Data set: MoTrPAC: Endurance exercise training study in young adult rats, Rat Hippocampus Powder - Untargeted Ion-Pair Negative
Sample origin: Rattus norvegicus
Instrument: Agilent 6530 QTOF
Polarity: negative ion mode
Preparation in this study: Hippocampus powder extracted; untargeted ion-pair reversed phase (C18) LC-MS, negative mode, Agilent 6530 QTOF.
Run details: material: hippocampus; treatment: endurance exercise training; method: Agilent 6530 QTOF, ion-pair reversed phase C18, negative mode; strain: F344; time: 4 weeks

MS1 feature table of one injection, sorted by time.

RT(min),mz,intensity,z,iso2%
6.69,380.989,1.2e3,-,-
6.69,346.297,1.1e3,-,-
6.69,582.940,1.1e3,-,-
6.70,1013.023,3.3e3,1,-
6.70,917.000,2.4e3,-,-
6.70,1007.007,2.2e3,-,-
6.70,1110.996,2.0e3,1,-
6.70,650.959,1.7e3,-,-
6.70,907.040,1.5e3,-,-
6.70,834.994,1.4e3,-,-
6.70,491.057,1.4e3,-,-
6.70,1079.054,1.3e3,-,-
6.70,1104.983,1.3e3,-,-
6.70,813.010,1.3e3,-,-
6.70,723.007,1.2e3,-,-
6.70,640.998,1.1e3,-,-
6.70,932.973,1.1e3,-,-
6.72,940.977,2.3e3,-,-
6.72,1188.982,2.3e3,-,-
6.72,985.023,1.7e3,-,-
6.72,1130.960,1.6e3,-,-
6.72,885.059,1.3e3,-,-
6.72,570.283,1.3e3,-,-
6.72,595.019,1.2e3,-,-
6.72,994.986,1.2e3,-,-
6.74,925.006,4.9e3,1,-
6.74,897.007,4.3e3,-,-
6.74,918.992,4.1e3,1,-
6.74,1016.967,3.8e3,1,-
6.74,724.995,3.8e3,-,-
6.74,1185.035,3.0e3,1,19
6.74,1194.996,3.0e3,-,-
6.74,1075.036,2.5e3,-,-
6.74,822.972,2.5e3,-,-
6.74,440.991,2.5e3,-,-
6.74,1119.002,2.3e3,-,-
6.74,1069.022,2.1e3,-,-
6.74,666.056,1.9e3,-,-
6.74,300.049,1.9e3,-,-
6.74,742.969,1.5e3,-,-
6.74,570.953,1.5e3,-,-
6.74,398.939,1.3e3,-,-
6.74,1108.977,1.2e3,-,-
6.74,1034.938,1.2e3,-,-
6.74,914.976,1.2e3,-,-
6.74,1163.050,1.1e3,-,-
6.74,764.947,1.1e3,-,-
6.75,552.984,4.4e3,1,-
6.75,1022.983,4.3e3,1,23
6.75,656.975,4.1e3,-,-
6.75,746.977,3.7e3,-,-
6.75,1112.988,3.7e3,1,-
6.75,752.994,3.5e3,-,-
6.75,78.960,3.4e3,-,-
6.75,844.955,3.0e3,-,-
6.75,386.986,2.9e3,-,-
6.75,1038.950,2.9e3,-,-
6.75,946.990,1.9e3,1,-
6.75,1179.019,1.8e3,-,-
6.75,574.968,1.7e3,-,-
6.75,647.013,1.6e3,-,-
6.75,1037.934,1.3e3,-,-
6.75,936.966,1.2e3,-,-
6.75,966.000,1.1e3,-,-
6.77,484.959,2.7e3,-,-
6.77,672.942,1.9e3,-,-
6.77,1044.967,1.9e3,-,-
6.77,1134.966,1.8e3,-,-
6.77,678.958,1.8e3,-,-
6.77,1136.926,1.8e3,-,-
6.77,580.983,1.7e3,-,-
6.77,754.954,1.6e3,-,-
6.77,1142.941,1.5e3,-,-
6.77,768.961,1.3e3,-,-
6.77,1140.980,1.2e3,-,-
6.77,534.187,1.2e3,-,-
6.77,494.046,1.1e3,-,-
6.79,850.970,2.9e3,1,-
6.79,948.948,2.3e3,-,-
6.79,872.952,2.2e3,-,-
6.79,866.937,1.5e3,-,-
6.79,485.012,1.5e3,-,-
6.79,350.978,1.4e3,-,-
6.79,1051.949,1.4e3,1,-
6.79,492.983,1.3e3,-,-
6.79,341.004,1.2e3,-,-
6.79,970.929,1.1e3,-,-
6.79,1060.933,1.1e3,-,-
6.79,592.937,1.1e3,-,-
6.80,389.097,4.1e3,-,-
6.80,1038.095,2.8e3,-,-
6.80,482.101,1.6e3,-,-
6.80,268.983,1.2e3,-,-
6.82,1017.116,4.7e3,-,-
6.82,1173.161,4.3e3,1,-
6.82,516.040,4.2e3,-,-
6.82,770.062,3.7e3,-,-
6.82,792.042,3.4e3,-,-
6.82,1039.099,3.3e3,1,-
6.82,1189.128,2.8e3,-,-
